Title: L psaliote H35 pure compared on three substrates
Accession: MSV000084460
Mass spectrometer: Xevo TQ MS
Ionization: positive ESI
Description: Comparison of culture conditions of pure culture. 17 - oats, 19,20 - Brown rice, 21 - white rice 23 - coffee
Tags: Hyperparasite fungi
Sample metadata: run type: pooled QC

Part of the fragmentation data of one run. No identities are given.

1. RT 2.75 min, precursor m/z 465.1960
Product m/z: 135.0431; 172.0966; 246.1173; 262.1035; 270.0818; 295.0748; 306.1324; 320.1170; 322.1268; 334.1257; 334.1468; 373.1601; 373.1778; 387.1918; 405.2010; 406.2074; 422.1256; 433.1976; 434.2083; 447.1685; 447.2127; 448.1338; 448.1621; 448.2136; 449.1359; 449.1738; 450.1559; 450.1852
RelativeIntensity: 10; 31; 9; 14; 16; 24; 30; 16; 10; 38; 13; 15; 12; 15; 12; 11; 9; 93; 10; 11; 100; 28; 12; 31; 16; 14; 16; 9

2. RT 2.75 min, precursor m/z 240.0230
Product m/z: 99.0337; 135.0624; 146.0614; 165.0420; 178.0813; 180.0636; 186.0913; 191.0583; 192.0591; 192.0694; 193.0714; 196.0771; 198.0682; 200.0750; 206.0822; 207.0832; 207.0967; 211.0795; 211.0950; 212.1071; 213.0629; 214.0829; 216.1031; 223.1189; 224.1253; 225.0469; 225.0840; 225.1075
RelativeIntensity: 19; 14; 15; 15; 23; 67; 17; 82; 26; 29; 19; 14; 31; 22; 100; 34; 14; 15; 15; 26; 15; 36; 13; 13; 15; 63; 14; 18

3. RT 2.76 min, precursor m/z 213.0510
Product m/z: 129.0682; 158.1041; 168.0620; 169.0639; 170.0605; 170.0910; 172.0770; 173.0809; 176.0315; 185.0651; 185.1096; 186.0451; 186.0968; 187.0777; 187.1076; 188.0712; 194.0566; 195.0590; 195.0762; 195.0908; 196.0368; 197.0818; 198.0641; 198.0887; 199.0633; 199.0779; 200.0650; 201.0731
RelativeIntensity: 47; 57; 49; 67; 98; 52; 93; 44; 42; 54; 67; 41; 78; 58; 43; 60; 46; 62; 60; 55; 59; 79; 100; 56; 51; 42; 59; 56

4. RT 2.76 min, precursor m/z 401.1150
Product m/z: 227.0831; 243.0777; 243.0907; 252.1136; 264.1220; 280.1134; 292.1161; 294.1314; 314.1485; 323.1162; 340.1207; 340.1856; 341.1192; 341.1409; 342.1214; 347.1603; 358.1393; 359.1331; 360.1350; 382.1267; 383.1348; 383.1724; 384.1154; 384.1445; 385.1355; 386.0717; 386.1428; 386.1650
RelativeIntensity: 7; 5; 27; 6; 12; 5; 8; 5; 8; 16; 7; 6; 18; 6; 6; 16; 13; 18; 7; 8; 100; 6; 6; 24; 7; 7; 6; 5

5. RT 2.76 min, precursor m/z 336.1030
Product m/z: 169.0438; 213.0375; 223.0666; 230.1277; 259.0466; 275.1312; 278.0810; 291.1074; 292.0979; 293.1086; 294.0680; 294.0920; 297.1335; 308.0874; 310.1078; 311.1009; 317.1184; 317.1556; 317.1838; 318.1098; 318.1320; 318.1808; 319.0822; 319.1229; 320.1319; 321.0911; 321.1220; 322.1004
RelativeIntensity: 41; 75; 37; 38; 41; 37; 37; 38; 35; 59; 55; 40; 35; 41; 35; 40; 51; 42; 68; 56; 55; 36; 69; 100; 71; 55; 35; 48

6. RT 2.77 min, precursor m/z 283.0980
Product m/z: 126.0914; 211.0776; 220.1335; 222.0756; 223.0889; 224.1259; 227.0818; 238.1426; 239.0861; 239.1046; 240.0923; 240.1065; 241.0918; 254.0829; 257.0755; 258.1150; 265.0912; 265.1555; 266.0787; 266.1041; 266.1261; 267.1100; 268.0615; 268.0863; 268.1059; 268.1227; 269.0739; 269.0928
RelativeIntensity: 41; 22; 23; 16; 23; 17; 16; 35; 26; 16; 19; 20; 19; 26; 16; 18; 25; 20; 32; 100; 16; 61; 38; 41; 34; 39; 43; 26

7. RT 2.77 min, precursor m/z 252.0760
Product m/z: 135.0317; 190.0857; 233.1002; 234.1130; 234.2414; 235.1160; 236.1173
RelativeIntensity: 1; 1; 10; 100; 2; 14; 2

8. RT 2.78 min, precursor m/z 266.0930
Product m/z: 136.0388; 162.0916; 190.0853; 206.1173; 234.1126; 235.1157; 236.1195; 252.1238
RelativeIntensity: 1; 1; 1; 1; 100; 14; 1; 7

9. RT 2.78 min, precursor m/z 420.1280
Product m/z: 102.0556; 172.0856; 194.0805; 198.0696; 200.0863; 226.0626; 243.0875; 244.0906; 286.1069; 323.1132; 324.1071; 341.1257; 342.1305; 359.1350; 360.1343; 376.1527; 377.1454; 378.1478; 379.1513; 383.1343; 384.1376; 385.1370; 401.1454; 402.1478; 403.1544; 404.1382; 404.1609; 405.1929
RelativeIntensity: 1; 1; 1; 1; 1; 1; 42; 7; 1; 4; 2; 4; 1; 9; 2; 2; 47; 15; 4; 26; 7; 1; 100; 31; 6; 2; 1; 2

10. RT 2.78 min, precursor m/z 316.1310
Product m/z: 146.0606; 188.0712; 189.0753; 192.0659; 204.0715; 237.9805; 238.1390; 242.0841; 252.1603; 256.1561; 257.0670; 258.1143; 270.1082; 270.1255; 270.1684; 273.1168; 285.0630; 287.0785; 290.1013; 298.0724; 298.1113; 298.1484; 299.0940; 300.0882; 300.1262; 302.1044; 302.1341; 303.0724
RelativeIntensity: 18; 100; 14; 22; 15; 42; 35; 16; 24; 23; 18; 16; 14; 19; 18; 15; 28; 16; 32; 96; 34; 15; 31; 31; 23; 18; 14; 26

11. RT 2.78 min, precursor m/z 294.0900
Product m/z: 207.0777; 214.0491; 220.0957; 233.1309; 235.0902; 236.0919; 240.1028; 249.1567; 250.0477; 251.0731; 252.1120; 254.0880; 256.0573; 265.1003; 266.0834; 276.0966; 276.1227; 276.1577; 277.1263; 278.0493; 278.0936; 278.1101; 278.1289; 279.0558; 279.0772; 279.0947; 279.1272; 280.1186
RelativeIntensity: 9; 10; 11; 23; 10; 100; 13; 15; 13; 10; 13; 13; 31; 10; 9; 9; 12; 16; 13; 18; 10; 9; 14; 14; 11; 15; 10; 9

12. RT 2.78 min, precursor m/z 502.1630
Product m/z: 109.0651; 135.0464; 140.0748; 166.0511; 194.0864; 203.0474; 229.0583; 230.0622; 248.0900; 274.1043; 275.0972; 279.1381; 350.1328; 351.1383; 353.0667; 418.0890; 424.1843; 464.1169; 466.1677; 467.1788; 483.1717; 483.2216; 484.1665; 485.1563; 485.1876; 486.1407; 486.1786; 502.1586
RelativeIntensity: 25; 38; 31; 23; 25; 22; 39; 22; 22; 42; 23; 27; 24; 23; 29; 22; 20; 29; 52; 24; 100; 22; 86; 27; 46; 22; 26; 84

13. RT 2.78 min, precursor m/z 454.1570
Product m/z: 109.0277; 135.0446; 140.0698; 153.0558; 154.0867; 180.0679; 192.0654; 204.1036; 248.0948; 256.0575; 262.1075; 275.1273; 280.1139; 283.1011; 284.1020; 288.1277; 292.1159; 310.0997; 324.1452; 340.1045; 341.1047; 421.1891; 426.1861; 436.1349; 436.1819; 437.1720; 438.1818; 454.1505
RelativeIntensity: 12; 32; 13; 14; 78; 16; 15; 18; 17; 14; 23; 20; 21; 21; 17; 21; 13; 12; 88; 13; 26; 38; 20; 45; 18; 15; 15; 100

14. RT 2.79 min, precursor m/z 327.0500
Product m/z: 179.1278; 256.0946; 264.1816; 266.1273; 268.0969; 270.1128; 284.0909; 284.1337; 284.1591; 285.0889; 286.1083; 288.1264; 298.0611; 298.0775; 300.1236; 302.1538; 308.1071; 309.0701; 309.1120; 310.1023; 310.1421; 311.1037; 311.1390; 312.0916; 312.1240; 312.1575; 313.1126
RelativeIntensity: 42; 29; 91; 36; 49; 42; 51; 30; 70; 34; 50; 31; 44; 48; 39; 56; 33; 44; 47; 81; 39; 39; 90; 35; 100; 38; 34

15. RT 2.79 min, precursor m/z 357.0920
Product m/z: 227.0340; 242.0795; 257.0615; 258.1005; 282.1051; 294.0934; 297.0853; 298.0989; 300.1271; 314.1290; 316.0910; 316.9999; 326.1061; 338.0989; 338.1466; 338.1757; 339.1041; 339.1396; 340.0972; 340.1152; 340.1313; 341.0991; 342.0651; 342.0899; 342.1079; 342.1405
RelativeIntensity: 41; 40; 37; 34; 38; 30; 42; 41; 43; 31; 38; 36; 33; 34; 30; 34; 34; 65; 31; 40; 51; 100; 33; 30; 42; 87

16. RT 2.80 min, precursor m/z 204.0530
Product m/z: 122.0594; 134.0591; 136.0726; 146.0611; 147.0620; 151.0604; 160.0741; 161.0818; 162.0558; 162.0915; 163.0582; 164.0601; 176.0695; 177.0563; 178.0833; 188.0703; 188.1074; 189.0581; 189.0691; 190.0859
RelativeIntensity: 11; 3; 4; 4; 2; 2; 4; 5; 20; 20; 4; 4; 3; 2; 2; 4; 3; 2; 4; 100

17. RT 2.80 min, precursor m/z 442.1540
Product m/z: 166.0501; 215.0322; 230.0792; 248.0913; 258.1132; 270.1071; 271.1089; 285.1093; 288.1202; 299.0934; 300.0928; 303.1247; 312.1219; 314.0999; 325.1060; 332.0755; 343.1169; 365.1502; 380.1527; 381.1521; 398.1572; 406.1637; 409.1506; 424.1334; 424.1762; 425.1721; 427.1484; 442.1492
RelativeIntensity: 28; 33; 25; 23; 23; 43; 31; 56; 37; 73; 41; 23; 24; 23; 50; 49; 87; 52; 31; 38; 32; 23; 61; 35; 76; 33; 100; 61

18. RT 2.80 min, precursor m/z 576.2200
Product m/z: 140.0688; 184.1306; 202.1421; 214.0534; 216.0536; 238.0521; 239.0547; 256.0505; 256.0627; 298.0732; 315.0731; 316.0829; 358.0915; 373.1876; 400.1081; 426.1807; 443.1807; 455.1452; 461.1544; 468.2008; 475.1623; 486.1989; 499.2098; 516.2129; 557.2046; 561.1918; 561.2322; 576.2254
RelativeIntensity: 21; 20; 41; 22; 16; 44; 17; 21; 68; 100; 49; 65; 23; 19; 25; 14; 28; 16; 22; 18; 16; 52; 14; 23; 29; 23; 19; 71

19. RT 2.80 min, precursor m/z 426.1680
Product m/z: 70.0653; 136.0738; 169.1359; 230.0832; 233.1298; 249.1153; 261.1239; 263.1403; 264.1376; 286.1208; 315.0850; 316.0849; 324.1452; 325.1100; 362.2114; 365.1460; 381.1856; 382.1321; 407.1525; 408.1476; 408.1645; 409.1439; 409.2100; 410.1300; 410.1571; 410.1883; 411.1588; 412.1537
RelativeIntensity: 31; 23; 19; 8; 27; 11; 13; 100; 16; 12; 17; 9; 8; 20; 8; 10; 9; 9; 17; 14; 9; 22; 8; 10; 25; 10; 16; 15

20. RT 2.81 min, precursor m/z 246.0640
Product m/z: 83.0489; 132.0821; 138.0552; 140.0693; 166.0507; 185.0628; 188.0894; 204.0640; 204.0997; 205.1065; 208.1423; 208.1531; 214.0856; 215.0899; 216.0988; 217.1012; 218.0771; 218.1119; 227.0784; 228.1055; 229.0471; 229.1002; 230.0422; 230.0841; 230.1121; 231.0889; 232.0970
RelativeIntensity: 8; 11; 12; 11; 17; 8; 15; 13; 9; 10; 12; 49; 35; 10; 12; 10; 16; 18; 9; 12; 10; 10; 10; 37; 13; 10; 100

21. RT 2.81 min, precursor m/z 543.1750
Product m/z: 202.1415; 248.0904; 302.1132; 344.1133; 360.1021; 383.1078; 400.1367; 401.1344; 410.1855; 411.1858; 412.1989; 423.1121; 426.1191; 427.1141; 443.1422; 444.1448; 445.1447; 451.1210; 482.1803; 500.1887; 514.2233; 524.1608; 525.1572; 525.1912; 526.1569; 526.1911; 527.1561; 527.2165
RelativeIntensity: 7; 3; 4; 4; 4; 7; 21; 10; 7; 3; 3; 5; 12; 3; 100; 26; 5; 3; 4; 14; 6; 4; 3; 8; 5; 4; 3; 5

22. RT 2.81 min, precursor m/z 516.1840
Product m/z: 135.0430; 163.0346; 166.0496; 256.0618; 288.1235; 291.1408; 298.0699; 311.0860; 315.0869; 316.0870; 323.0954; 329.0793; 344.1160; 365.1536; 420.1393; 425.1723; 426.1771; 443.1779; 457.1952; 485.1761; 486.1956; 498.1698; 499.0815; 500.0876; 500.1824; 501.0941; 501.1738; 516.1880
RelativeIntensity: 28; 18; 18; 40; 18; 20; 21; 39; 17; 23; 18; 19; 20; 19; 18; 17; 34; 23; 18; 21; 22; 19; 31; 19; 50; 18; 24; 100

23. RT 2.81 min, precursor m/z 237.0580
Product m/z: 105.0353; 165.0685; 178.0542; 179.0306; 190.0508; 190.1202; 191.0530; 195.0858; 196.0534; 197.0896; 200.0445; 207.0288; 209.1007; 210.0869; 210.0978; 210.1184; 211.1137; 218.0500; 218.1169; 219.0189; 219.0331; 220.0958; 220.1266; 221.0494; 221.1311; 222.0919
RelativeIntensity: 28; 32; 29; 52; 68; 38; 28; 100; 28; 35; 28; 28; 31; 31; 28; 39; 31; 49; 51; 31; 60; 38; 41; 28; 43; 48

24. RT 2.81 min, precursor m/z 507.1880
Product m/z: 86.0965; 109.0265; 152.0571; 154.0893; 166.0525; 185.1633; 202.0526; 218.0271; 284.1264; 288.1185; 295.1615; 301.1062; 419.1497; 456.2060; 460.1024; 464.1925; 474.2136; 488.1928; 489.1921; 489.2269; 490.1479; 490.1926; 491.1378; 491.1622; 491.2023; 492.1378; 492.1818; 492.2227
RelativeIntensity: 100; 29; 26; 26; 23; 70; 23; 57; 21; 28; 24; 20; 20; 21; 24; 20; 25; 29; 36; 20; 21; 30; 23; 20; 33; 23; 25; 29

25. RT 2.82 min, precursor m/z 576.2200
Product m/z: 135.0475; 140.0709; 166.0485; 248.0939; 279.1327; 288.2079; 328.1015; 393.1222; 404.1075; 418.1457; 426.1287; 443.1751; 444.1580; 446.1381; 460.1260; 461.1492; 475.1703; 478.1851; 513.1307; 518.1193; 532.2110; 543.1976; 545.2067; 546.2416; 557.1716; 557.2339; 558.1453; 559.1982
RelativeIntensity: 54; 63; 88; 61; 56; 63; 65; 51; 58; 51; 56; 64; 58; 54; 80; 69; 100; 75; 69; 68; 81; 89; 59; 89; 97; 52; 63; 52

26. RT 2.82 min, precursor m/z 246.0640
Product m/z: 83.0495; 140.0696; 166.0471; 166.0563; 185.0597; 186.0873; 188.0750; 190.0849; 200.1662; 201.0930; 202.0879; 204.1020; 205.0934; 208.1499; 214.0845; 215.0864; 217.0773; 218.0800; 218.1150; 220.0965; 229.0939; 230.0550; 230.0782; 231.0865; 232.0968
RelativeIntensity: 16; 70; 25; 26; 23; 19; 19; 23; 20; 21; 24; 31; 26; 28; 54; 31; 21; 29; 25; 24; 24; 37; 36; 100; 98

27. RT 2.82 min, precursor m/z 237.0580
Product m/z: 107.0735; 108.9578; 138.0614; 181.0587; 190.0512; 190.0864; 193.0490; 194.0489; 195.0504; 195.0870; 196.0969; 208.0881; 209.0421; 211.0814; 218.0437; 218.1206; 219.0186; 219.0320; 219.1103; 220.0663; 220.0961; 221.1103; 222.0835; 237.0555
RelativeIntensity: 19; 29; 23; 23; 28; 16; 29; 18; 21; 100; 28; 17; 18; 27; 39; 16; 26; 64; 21; 19; 39; 22; 18; 36

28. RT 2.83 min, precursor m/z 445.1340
Product m/z: 174.0546; 230.0809; 231.0875; 258.0386; 273.1236; 283.1446; 287.1403; 288.1421; 304.0804; 313.1181; 314.0664; 327.1340; 332.0758; 333.0811; 339.0973; 347.1241; 348.1250; 353.1130; 353.1456; 357.1034; 381.1435; 383.1603; 409.1381; 410.1725; 427.1497; 428.1548; 428.1860; 429.1770
RelativeIntensity: 9; 28; 15; 17; 17; 13; 33; 9; 10; 12; 29; 28; 100; 17; 17; 61; 13; 21; 13; 16; 12; 12; 13; 8; 91; 34; 16; 8

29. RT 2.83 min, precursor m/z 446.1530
Product m/z: 174.0565; 230.0800; 231.0881; 258.0404; 273.1218; 283.1452; 287.1380; 288.1429; 313.1159; 314.0666; 315.0680; 319.1298; 327.1328; 332.0761; 333.0781; 339.0961; 347.1234; 348.1268; 353.1152; 353.1466; 357.1056; 381.1431; 383.1588; 409.1362; 427.1494; 428.1642; 428.1939; 446.1549
RelativeIntensity: 15; 31; 13; 24; 32; 13; 36; 12; 21; 36; 11; 11; 25; 100; 23; 22; 77; 20; 27; 11; 18; 15; 12; 13; 82; 49; 13; 33

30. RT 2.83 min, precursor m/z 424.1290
Product m/z: 180.0649; 180.1019; 230.0807; 263.1418; 269.0797; 292.1165; 293.0624; 307.1251; 310.0929; 313.1288; 314.0640; 324.1025; 327.1360; 353.1512; 364.1397; 379.1447; 392.1325; 393.1313; 394.1356; 405.1491; 405.1705; 405.2078; 406.1439; 406.1666; 407.1532; 408.1380; 409.1292; 410.1697
RelativeIntensity: 7; 14; 15; 18; 7; 9; 26; 7; 17; 7; 18; 21; 7; 9; 14; 8; 100; 22; 7; 8; 9; 13; 10; 8; 8; 8; 6; 9

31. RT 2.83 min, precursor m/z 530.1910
Product m/z: 158.0598; 201.1015; 203.0782; 229.0955; 243.1122; 247.1072; 248.1105; 257.0878; 271.1083; 272.1153; 289.1176; 290.1209; 292.1213; 313.1150; 395.1231; 397.1958; 412.1432; 413.1400; 416.1308; 484.2022; 494.1898; 495.1937; 500.2136; 502.2217; 512.1997; 513.2074; 514.2563; 515.2504
RelativeIntensity: 11; 38; 9; 16; 26; 38; 9; 11; 86; 11; 88; 19; 8; 8; 11; 8; 8; 11; 10; 10; 43; 23; 13; 7; 100; 46; 8; 10

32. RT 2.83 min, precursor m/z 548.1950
Product m/z: 135.0442; 154.0900; 177.0557; 193.0233; 249.0912; 262.1103; 282.0728; 288.1209; 333.1313; 346.1373; 359.1121; 360.1173; 368.1165; 391.1356; 417.1111; 504.1865; 507.1432; 515.2176; 516.1864; 517.1896; 518.2064; 529.1849; 529.2320; 530.1851; 530.2149; 531.2128; 532.1772; 532.2292
RelativeIntensity: 15; 24; 12; 13; 11; 18; 12; 16; 33; 11; 16; 16; 12; 19; 19; 12; 15; 19; 100; 28; 17; 17; 14; 17; 15; 16; 15; 11

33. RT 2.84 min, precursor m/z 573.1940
Product m/z: 130.0497; 135.0469; 324.0512; 358.1206; 383.1214; 398.1313; 399.1051; 416.1364; 442.1107; 459.1353; 460.1379; 461.1357; 473.1550; 475.1702; 498.1701; 530.1978; 531.1824; 531.2111; 532.2187; 532.2468; 541.1783; 542.1805; 555.2028; 556.1690; 556.2013; 557.1686; 558.1532; 558.2118
RelativeIntensity: 7; 7; 6; 7; 6; 6; 16; 14; 21; 100; 19; 7; 10; 10; 6; 15; 6; 6; 10; 9; 55; 26; 34; 9; 10; 11; 9; 8

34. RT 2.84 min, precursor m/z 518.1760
Product m/z: 135.0430; 166.0517; 217.0797; 274.1103; 288.0992; 301.1043; 317.1361; 328.1240; 372.1274; 375.1566; 386.1451; 418.1437; 436.2769; 457.1799; 475.1585; 488.2406; 499.0877; 499.1436; 499.2002; 500.0834; 500.1371; 500.1891; 501.1038; 501.1994; 502.1445; 502.1690; 502.1944; 503.1509
RelativeIntensity: 33; 20; 16; 23; 19; 18; 21; 15; 16; 14; 87; 20; 36; 16; 14; 33; 52; 16; 17; 31; 28; 100; 23; 42; 15; 21; 17; 15

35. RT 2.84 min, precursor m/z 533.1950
Product m/z: 135.0442; 137.0591; 150.0561; 153.0570; 166.0490; 217.0880; 262.1036; 274.1003; 284.0772; 306.1255; 343.1353; 346.1300; 416.1325; 436.1600; 489.1830; 500.1317; 500.2062; 501.2050; 502.1725; 514.1964; 514.2526; 515.1915; 516.1733; 517.2002; 517.2221; 518.1665; 518.2097; 533.1956
RelativeIntensity: 24; 16; 17; 15; 19; 15; 21; 13; 16; 17; 17; 14; 61; 21; 14; 16; 56; 20; 22; 23; 22; 43; 21; 21; 19; 18; 17; 100

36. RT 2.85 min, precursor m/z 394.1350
Product m/z: 85.0673; 127.0753; 136.0617; 148.0627; 185.0819; 200.0712; 202.1089; 203.1115; 222.1023; 230.1147; 235.1385; 262.1298; 263.1313; 264.1320; 282.0884; 294.0959; 297.0757; 336.1099; 362.1764; 364.1434; 365.1387; 376.1120; 376.1389; 377.1033; 377.1567; 378.1552; 379.1302; 379.1623
RelativeIntensity: 1; 6; 4; 2; 8; 4; 54; 7; 2; 1; 1; 100; 18; 2; 2; 1; 1; 1; 2; 1; 1; 1; 3; 1; 2; 2; 2; 1

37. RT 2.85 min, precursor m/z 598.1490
Product m/z: 135.0434; 140.0706; 175.0382; 201.0176; 203.0334; 257.0431; 277.0590; 297.1175; 315.1324; 397.0427; 397.1117; 453.0786; 471.0922; 472.0957; 481.0760; 482.0791; 488.0940; 499.0862; 500.0899; 501.0938; 517.0992; 534.1429; 544.1296; 564.2271; 580.1445; 582.2417; 583.2408; 598.1412
RelativeIntensity: 1; 4; 2; 4; 3; 2; 2; 3; 2; 2; 1; 3; 3; 2; 14; 5; 2; 100; 28; 7; 3; 2; 2; 2; 7; 10; 2; 3

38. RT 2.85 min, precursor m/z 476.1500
Product m/z: 135.0450; 140.0715; 152.0604; 153.0560; 155.0717; 166.0514; 175.0734; 180.0665; 193.0810; 193.0935; 230.0844; 235.0980; 237.1097; 248.0890; 255.1191; 274.0999; 303.1069; 344.1237; 345.1280; 442.1819; 443.1933; 457.1475; 458.1672; 459.1657; 460.1877; 461.1708; 461.2040; 476.1487
RelativeIntensity: 7; 16; 4; 5; 4; 8; 3; 3; 5; 4; 4; 3; 20; 14; 6; 4; 3; 100; 19; 6; 7; 4; 6; 4; 12; 5; 5; 23

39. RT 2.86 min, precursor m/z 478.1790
Product m/z: 109.0246; 135.0447; 140.0707; 151.0391; 153.0565; 161.0592; 166.0489; 193.0502; 193.0854; 194.0863; 219.1004; 220.0988; 237.1135; 248.0928; 255.1237; 262.1105; 274.1082; 286.1072; 344.1250; 345.1272; 416.1721; 448.1580; 460.1443; 460.1918; 461.1789; 462.1819; 463.1549; 463.1925
RelativeIntensity: 17; 23; 81; 24; 22; 17; 24; 21; 79; 23; 17; 19; 100; 94; 21; 25; 24; 27; 41; 82; 24; 20; 17; 44; 38; 22; 30; 17

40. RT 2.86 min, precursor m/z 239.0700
Product m/z: 178.1257; 180.1023; 183.0796; 193.0727; 197.0816; 206.0854; 208.1003; 209.1075; 212.0712; 213.0925; 219.0939; 220.0524; 220.0956; 220.1497; 221.1042; 222.1094; 224.0766; 225.0916
RelativeIntensity: 11; 19; 11; 12; 10; 28; 14; 100; 12; 15; 12; 10; 15; 10; 98; 20; 12; 13

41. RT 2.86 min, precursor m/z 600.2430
Product m/z: 86.0946; 140.0716; 201.0196; 202.0209; 258.0462; 288.1244; 297.1249; 315.1368; 398.0564; 454.0825; 461.1026; 465.0790; 472.0953; 481.0722; 482.0666; 482.0911; 483.0789; 499.0857; 500.0895; 501.0961; 502.0927; 503.1153; 545.1236; 581.1465; 582.2399; 583.2466; 585.1641; 600.2471
RelativeIntensity: 4; 5; 5; 5; 3; 3; 6; 5; 3; 9; 4; 4; 6; 4; 9; 7; 4; 29; 100; 33; 7; 4; 3; 9; 18; 4; 4; 15

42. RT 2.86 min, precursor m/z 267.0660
Product m/z: 151.0476; 193.0717; 208.0963; 209.0979; 222.1167; 223.0932; 224.1075; 225.0943; 225.1519; 226.0777; 227.0952; 227.1089; 228.0680; 228.1068; 234.1103; 239.0987; 240.1013; 242.0835; 242.1176; 248.0846; 248.1269; 249.1003; 249.1310; 250.0556; 250.0840; 251.0920; 252.1012; 267.0625
RelativeIntensity: 11; 14; 100; 23; 11; 33; 9; 16; 13; 12; 16; 15; 10; 11; 16; 11; 12; 18; 39; 11; 68; 17; 33; 11; 10; 13; 26; 24

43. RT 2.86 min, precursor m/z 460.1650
Product m/z: 135.0439; 140.0707; 151.0738; 166.0494; 193.0862; 219.1020; 237.1116; 238.1198; 248.0918; 270.1034; 274.1081; 303.1091; 314.0640; 325.1147; 361.1252; 414.2258; 427.1489; 428.1516; 431.1799; 441.1530; 442.1407; 442.1931; 443.1557; 443.1794; 444.1453; 444.2239; 446.1372; 460.1635
RelativeIntensity: 15; 17; 24; 14; 66; 35; 100; 14; 19; 12; 18; 13; 26; 15; 13; 13; 49; 12; 26; 22; 25; 39; 15; 13; 25; 17; 12; 67

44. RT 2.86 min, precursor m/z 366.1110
Product m/z: 151.0746; 176.0703; 180.0654; 194.0754; 209.0770; 210.0762; 235.0560; 252.0866; 268.0998; 296.1236; 311.0883; 320.1031; 323.0659; 323.1364; 324.1245; 334.1251; 347.1270; 348.1149; 348.1416; 349.0756; 349.1234; 349.1628; 350.0900; 350.1408; 350.1545; 351.0891; 351.1297; 352.1115
RelativeIntensity: 33; 32; 34; 37; 19; 39; 22; 90; 18; 17; 21; 31; 20; 19; 24; 43; 28; 28; 100; 41; 37; 22; 21; 46; 18; 33; 28; 31

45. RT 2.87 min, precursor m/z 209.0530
Product m/z: 148.0525; 151.0394; 165.0509; 176.0464; 178.0546; 181.0767; 193.0498; 193.0742; 194.0568
RelativeIntensity: 65; 6; 15; 41; 10; 8; 100; 15; 44

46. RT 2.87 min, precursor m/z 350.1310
Product m/z: 138.0573; 177.0525; 191.0734; 192.1018; 193.1058; 219.0824; 234.0878; 236.1109; 272.0906; 292.1245; 293.1035; 305.1029; 306.1347; 307.0995; 307.1339; 308.0977; 314.1350; 318.1503; 322.0995; 331.1671; 332.1526; 333.1000; 333.1168; 334.1205; 334.1509; 335.1005; 336.0915; 336.1196
RelativeIntensity: 25; 8; 5; 100; 17; 8; 5; 9; 6; 6; 6; 6; 11; 9; 6; 6; 6; 25; 6; 12; 28; 6; 6; 11; 7; 9; 6; 17

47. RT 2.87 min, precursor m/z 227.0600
Product m/z: 155.0560; 165.0596; 167.0806; 172.0704; 182.1522; 183.0818; 184.0735; 185.0693; 185.0833; 186.0953; 188.0689; 193.0494; 197.0443; 198.0551; 199.0866; 199.1109; 200.0688; 200.1089; 209.1069; 210.0801; 210.1093; 211.0596; 211.0780; 212.0700; 212.0855; 213.0672; 213.0907; 214.0907
RelativeIntensity: 6; 8; 7; 11; 7; 7; 8; 6; 11; 9; 9; 23; 9; 30; 10; 12; 11; 15; 100; 9; 14; 32; 9; 10; 18; 11; 20; 7

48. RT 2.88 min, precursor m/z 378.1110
Product m/z: 238.0179; 263.1385; 264.1208; 264.1427; 265.0756; 282.1330; 294.1339; 305.0824; 307.0832; 323.0907; 333.0738; 336.1159; 337.0513; 346.1245; 346.1392; 348.1418; 351.0858; 359.1590; 360.0930; 360.1264; 360.1444; 361.0620; 362.0940; 362.1241; 362.1495; 362.1734; 363.1001; 363.1325
RelativeIntensity: 22; 18; 18; 27; 25; 22; 49; 27; 22; 20; 20; 26; 23; 42; 17; 100; 51; 18; 17; 23; 24; 17; 29; 35; 17; 16; 25; 23

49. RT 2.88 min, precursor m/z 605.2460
Product m/z: 223.9596; 230.1380; 237.9783; 279.1435; 282.0046; 288.1280; 297.0839; 360.0540; 361.0581; 378.0591; 380.0660; 391.1360; 395.0808; 403.0797; 421.0806; 429.0986; 460.1483; 460.1711; 487.1048; 493.1146; 504.1364; 562.2289; 573.2039; 586.1229; 587.2291; 588.1748; 588.2203; 589.2050
RelativeIntensity: 31; 35; 30; 32; 27; 33; 27; 30; 29; 34; 53; 27; 36; 32; 43; 31; 37; 38; 48; 49; 100; 37; 56; 30; 45; 34; 73; 35

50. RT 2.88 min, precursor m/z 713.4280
Product m/z: 81.0674; 86.0957; 102.0911; 109.0674; 123.1166; 140.0728; 140.1465; 154.0849; 159.0647; 166.1610; 203.0343; 207.0694; 216.1227; 217.1271; 242.1393; 298.1927; 298.2146; 299.2071; 390.0732; 416.2238; 499.3010; 500.2979; 500.3283; 579.1755; 581.3782; 633.1608; 697.2065; 713.4211
RelativeIntensity: 2; 2; 5; 2; 5; 2; 2; 1; 11; 2; 1; 1; 63; 6; 5; 5; 4; 2; 1; 2; 16; 4; 2; 2; 4; 1; 2; 100

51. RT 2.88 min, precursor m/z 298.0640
Product m/z: 130.0657; 144.0816; 162.1026; 170.0602; 188.0653; 226.0829; 229.1108; 253.0889; 254.0848; 255.0653; 255.0995; 256.0565; 256.0989; 257.0754; 257.0938; 257.1170; 260.1283; 270.1161; 279.1057; 279.1247; 280.0956; 280.1163; 282.0742; 282.0947; 283.1057; 284.0888; 284.1246; 298.0663
RelativeIntensity: 53; 99; 41; 59; 96; 39; 39; 41; 43; 57; 57; 42; 58; 40; 37; 41; 43; 60; 64; 41; 100; 36; 50; 61; 42; 59; 36; 52
